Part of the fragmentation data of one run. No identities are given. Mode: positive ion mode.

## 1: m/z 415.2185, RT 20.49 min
# dominant (> 40 %)
245.0240, 201.0608, 187.0793, 143.0621, 69.9741
# intermediate (10–40 %)
369.0612, 278.0345, 255.9942, 227.0622, 213.1304, 155.1375, 140.9943, 115.9519, 86.0199

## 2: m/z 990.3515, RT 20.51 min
# dominant (> 40 %)
144.9312, 84.9170
# intermediate (10–40 %)
162.9651, 126.9855
# minor (≤ 10 %)
325.0659, 98.9075, 96.9897, 72.8998

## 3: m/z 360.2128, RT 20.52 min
# dominant (> 40 %)
243.1215, 72.0001
# intermediate (10–40 %)
342.2303, 260.2526, 228.9489, 180.9552, 171.9812, 154.0295, 132.0880, 85.9655, 69.9196
# minor (≤ 10 %)
209.0020, 163.0395, 88.0461

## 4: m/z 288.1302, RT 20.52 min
# dominant (> 40 %)
115.0046, 101.0035
# intermediate (10–40 %)
270.0666, 241.9877, 223.9569, 183.0224, 174.0709, 159.1031, 143.9498, 138.9424, 130.0778, 127.0560, 123.1606, 106.9863

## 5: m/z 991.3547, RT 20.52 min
# dominant (> 40 %)
144.9143
# intermediate (10–40 %)
371.2530, 243.0094, 126.9184, 84.9653
# minor (≤ 10 %)
326.1516, 307.0800, 233.8029, 162.8623, 127.8456, 115.0473, 97.8747, 91.0054

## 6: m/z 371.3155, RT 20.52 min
# dominant (> 40 %)
128.9920, 110.9836, 101.0403
# intermediate (10–40 %)
285.0791, 268.2123, 239.2173, 173.1130, 146.9333, 143.0781, 113.1228, 90.9229, 70.8926
# minor (≤ 10 %)
197.0391, 115.9967

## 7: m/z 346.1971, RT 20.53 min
# dominant (> 40 %)
185.0998, 85.9014, 72.0749
# intermediate (10–40 %)
247.0402, 201.1108, 199.1310, 187.0432, 73.9692
# minor (≤ 10 %)
252.0832, 251.0095, 213.0596, 198.2440, 132.1435, 70.0601

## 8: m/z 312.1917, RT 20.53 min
# dominant (> 40 %)
213.0403, 70.0230
# intermediate (10–40 %)
294.0863, 197.0605, 169.1055, 116.0812, 72.0039
# minor (≤ 10 %)
232.9522, 206.0036, 191.1718, 153.1623, 139.1678, 127.0982, 88.0443

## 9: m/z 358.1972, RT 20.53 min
# dominant (> 40 %)
215.0013, 116.0459
# intermediate (10–40 %)
197.0949, 181.0511, 129.0139, 102.0873, 85.9495, 70.0172
# minor (≤ 10 %)
261.1869, 255.0676, 245.0859, 209.1610, 169.9482, 85.0057

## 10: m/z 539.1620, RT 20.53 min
# dominant (> 40 %)
301.9560, 300.9479, 299.9120, 298.9504, 283.0570, 282.1068, 148.9757
# intermediate (10–40 %)
347.1366, 342.0052, 284.1249, 281.0823, 224.0783, 199.2401, 166.8269

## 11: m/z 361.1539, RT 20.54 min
# dominant (> 40 %)
327.1251, 285.0531, 246.9925, 154.9942, 72.0251, 69.9710
# intermediate (10–40 %)
244.1415, 195.0588, 184.0305, 182.0783, 172.0302, 143.1181, 130.9423, 103.9348

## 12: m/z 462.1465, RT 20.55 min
# dominant (> 40 %)
358.8721
# intermediate (10–40 %)
340.9840, 148.8919, 90.9538
# minor (≤ 10 %)
324.9424, 224.9559, 166.9862, 72.9495

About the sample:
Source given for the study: grassland soil
Instrument: Orbitrap Fusion
Preparation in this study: Soil extracted with water; analysed by LC-MS on an Orbitrap Fusion.
Study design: Water extract of grassland soil from a prairie biological station was analysed by LC-MS as a tutorial dataset.
This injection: setting: prairie grassland; extract: water; material: soil; method: Orbitrap Fusion
Title: Konza Prairie soil LCMS analysis
MassIVE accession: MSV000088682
